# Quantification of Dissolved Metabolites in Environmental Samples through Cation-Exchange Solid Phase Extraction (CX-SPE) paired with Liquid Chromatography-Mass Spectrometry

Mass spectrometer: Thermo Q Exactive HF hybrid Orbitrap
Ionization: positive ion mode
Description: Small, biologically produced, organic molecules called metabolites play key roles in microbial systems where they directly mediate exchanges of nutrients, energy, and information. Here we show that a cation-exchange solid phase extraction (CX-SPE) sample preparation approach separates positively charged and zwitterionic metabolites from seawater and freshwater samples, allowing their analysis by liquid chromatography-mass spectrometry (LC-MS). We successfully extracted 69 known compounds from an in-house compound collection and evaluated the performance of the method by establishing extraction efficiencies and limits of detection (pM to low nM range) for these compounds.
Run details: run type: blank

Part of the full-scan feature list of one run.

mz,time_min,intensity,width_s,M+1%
422.869,17.33,4.3e4,199,-
464.842,17.33,1.8e4,180,-
401.888,17.35,2.1e4,133,-
474.268,17.35,1.7e4,12,-
105.045,17.37,3.9e4,14,-
61.062,17.48,5.0e4,555,-
321.914,17.48,1.8e4,110,-
304.900,17.65,3.3e4,192,-
391.961,17.65,1.8e4,159,-
227.201,17.65,1.5e4,14,-
212.074,17.66,4.2e4,32,-
442.274,17.66,1.5e4,123,-
144.081,17.66,1.5e4,32,-
105.045,17.68,4.1e4,14,-
70.041,17.70,1.7e4,25,-
61.068,17.71,3.8e4,535,-
536.165,17.78,1.5e4,191,-
105.045,17.83,4.0e4,23,-
227.200,17.91,1.9e4,13,-
198.149,17.91,1.7e4,357,-
399.891,17.93,2.3e4,144,-
506.853,17.93,1.8e4,31,-
212.033,18.01,6.4e4,387,-
105.045,18.16,4.0e4,10,-
112.062,18.25,4.8e4,17,-
108.045,18.25,1.8e4,28,-
120.056,18.29,2.6e4,16,-
97.051,18.29,2.0e4,21,-
104.107,18.43,9.4e4,4,-
105.045,18.48,3.7e4,17,-
252.025,18.55,2.4e4,140,-
134.118,18.56,1.5e4,28,-
105.045,18.58,3.9e4,17,-
268.250,18.58,1.5e4,105,-
227.212,18.60,1.5e4,29,-
292.036,18.63,1.8e4,128,-
296.053,18.66,4.0e4,224,-
285.229,18.78,1.8e4,366,-
105.045,18.86,3.6e4,32,-
140.959,18.94,3.9e4,388,-
111.081,19.01,1.5e4,160,-
156.991,19.14,3.4e4,172,-
176.139,19.17,1.9e4,330,-
80.948,19.22,5.6e4,384,-
140.021,19.22,1.5e4,28,-
278.903,19.30,3.3e4,378,-
139.050,19.30,1.5e4,161,-
256.059,19.47,3.3e4,200,-
134.071,19.47,1.8e4,212,-
147.055,19.48,1.6e4,81,-
218.936,19.55,3.0e4,252,-
105.045,19.61,3.3e4,22,-
300.885,19.65,3.0e4,240,-
189.020,19.66,2.6e4,264,-
139.095,19.88,1.5e4,30,-
175.119,19.92,2.5e4,32,-
328.843,20.09,1.7e4,139,-
105.045,20.12,3.3e4,30,-
227.201,20.12,1.6e4,27,-
181.034,20.20,8.7e4,244,-
105.045,20.27,2.9e4,7,-
82.946,20.37,2.3e4,267,-
416.842,20.37,1.6e4,128,-
398.841,20.41,1.7e4,128,-
227.212,20.43,1.6e4,19,-
105.045,20.45,2.9e4,14,-
120.941,20.45,1.9e4,96,-
442.275,20.46,1.6e4,21,-
402.016,20.56,2.0e4,196,-
362.023,20.68,3.1e4,204,-
290.884,20.68,3.0e4,175,-
286.859,20.69,2.7e4,175,-
240.919,20.74,2.4e4,225,-
152.047,20.81,1.5e4,47,-
129.957,20.86,3.7e4,244,-
198.001,20.87,2.9e4,162,-
214.984,20.87,2.0e4,40,-
178.986,20.89,3.5e4,56,-
464.883,20.89,1.8e4,106,-
221.017,20.91,1.6e4,104,-
239.923,20.92,2.1e4,87,-
146.926,20.92,2.0e4,205,-
164.971,20.94,1.9e4,56,-
200.968,20.94,1.7e4,91,-
374.858,20.94,1.7e4,141,-
139.123,20.99,5.0e4,130,-
102.034,20.99,2.0e4,57,-
207.018,21.00,2.8e4,57,-
141.983,21.00,2.0e4,54,-
210.930,21.00,1.8e4,85,-
139.988,21.02,4.5e4,60,-
115.964,21.02,2.2e4,33,-
222.950,21.02,1.6e4,47,-
180.982,21.02,1.6e4,39,-
230.916,21.04,4.2e4,74,-
157.029,21.04,3.0e4,175,-
186.953,21.04,2.1e4,49,-
297.960,21.04,1.6e4,94,-
193.002,21.05,3.5e4,65,-
111.039,21.05,1.5e4,9,-
